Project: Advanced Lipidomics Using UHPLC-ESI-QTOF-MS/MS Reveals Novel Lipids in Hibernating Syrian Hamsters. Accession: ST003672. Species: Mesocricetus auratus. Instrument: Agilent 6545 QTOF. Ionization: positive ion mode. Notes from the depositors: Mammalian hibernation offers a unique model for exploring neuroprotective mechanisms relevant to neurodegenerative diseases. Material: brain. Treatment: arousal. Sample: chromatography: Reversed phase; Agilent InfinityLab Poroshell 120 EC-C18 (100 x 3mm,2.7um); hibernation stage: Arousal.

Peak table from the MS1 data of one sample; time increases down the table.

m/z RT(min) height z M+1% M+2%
327.202 11.65 1.0e3 - - -
864.647 11.67 4.6e3 1 62 -
916.645 11.67 4.0e3 1 56 -
457.321 11.67 3.5e3 1 35 -
437.352 11.67 2.5e3 - - -
922.699 11.67 2.4e3 - - -
340.394 11.67 2.3e3 - - -
856.628 11.67 2.2e3 - - -
632.591 11.67 2.2e3 - - -
392.288 11.67 2.1e3 - - -
884.686 11.67 1.8e3 1 81 -
890.631 11.67 1.5e3 - - -
506.393 11.67 1.3e3 - - -
312.363 11.67 1.1e3 - - -
423.336 11.69 5.4e3 - - -
581.553 11.69 4.9e3 1 53 -
371.317 11.69 4.7e3 1 30 -
429.289 11.69 4.6e3 1 29 -
782.565 11.69 3.6e3 - - -
149.023 11.69 3.3e3 - - -
852.685 11.69 2.9e3 - - -
445.381 11.69 1.4e3 - - -
429.376 11.69 1.2e3 - - -
461.286 11.69 1.2e3 - - -
364.342 11.69 1.1e3 - - -
400.347 11.69 8.9e2 - - -
605.455 11.70 4.1e3 1 46 -
881.565 11.70 4.0e3 - - -
702.650 11.70 3.5e3 1 52 -
540.447 11.70 3.4e3 - - -
628.498 11.70 3.0e3 1 46 -
866.666 11.70 2.8e3 - - -
888.569 11.70 2.6e3 1 52 -
699.632 11.70 1.8e3 - - -
415.274 11.70 1.5e3 - - -
884.537 11.70 1.4e3 - - -
395.356 11.70 1.2e3 - - -
863.561 11.70 1.2e3 - - -
370.387 11.70 1.1e3 - - -
603.507 11.70 1.0e3 - - -
230.248 11.70 1.0e3 - - -
687.558 11.70 9.9e2 - - -
428.377 11.70 9.6e2 - - -
639.567 11.70 9.4e2 - - -
443.344 11.70 9.3e2 - - -
465.388 11.70 9.1e2 - - -
697.609 11.70 9.0e2 - - -
791.602 11.72 5.0e3 - - -
627.492 11.72 4.2e3 - - -
449.338 11.72 4.1e3 1 31 -
898.700 11.72 3.1e3 1 65 -
385.378 11.72 2.7e3 - - -
862.634 11.72 2.6e3 - - -
641.512 11.72 2.2e3 - - -
885.731 11.72 1.8e3 - - -
477.368 11.72 1.7e3 - - -
585.478 11.72 1.7e3 - - -
435.266 11.72 1.6e3 - - -
557.447 11.72 1.6e3 - - -
213.009 11.72 1.5e3 - - -
453.398 11.72 1.5e3 - - -
870.623 11.72 1.4e3 - - -
388.317 11.72 1.4e3 - - -
554.530 11.72 1.1e3 - - -
740.621 11.72 9.3e2 - - -
391.284 11.74 6.2e3 - - -
580.566 11.74 5.9e3 - - -
526.431 11.74 5.2e3 - - -
424.363 11.74 4.6e3 1 33 -
602.548 11.74 4.2e3 - - -
562.556 11.74 3.6e3 - - -
419.315 11.74 2.4e3 - - -
648.556 11.74 2.3e3 - - -
853.681 11.74 2.2e3 - - -
658.510 11.74 2.1e3 - - -
268.999 11.74 1.7e3 - - -
410.324 11.74 1.6e3 - - -
725.638 11.74 1.4e3 - - -
164.128 11.74 1.3e3 - - -
586.462 11.74 1.3e3 - - -
613.513 11.74 1.2e3 - - -
165.965 11.74 1.1e3 - - -
539.514 11.74 9.9e2 - - -
157.140 11.74 9.4e2 - - -
798.602 11.75 6.5e3 1 46 -
642.544 11.75 4.7e3 - - -
369.384 11.75 4.2e3 - - -
837.695 11.75 3.4e3 - - -
241.003 11.75 2.9e3 - - -
938.632 11.75 2.8e3 - - -
568.559 11.75 2.1e3 - - -
112.095 11.75 1.2e3 - - -
405.368 11.75 1.2e3 - - -
449.395 11.75 1.1e3 - - -
821.592 11.75 1.1e3 - - -
438.379 11.77 6.5e3 - - -
773.650 11.77 6.2e3 - - -
468.389 11.77 4.5e3 1 39 -
512.415 11.77 4.1e3 - - -
828.587 11.77 3.5e3 1 59 -
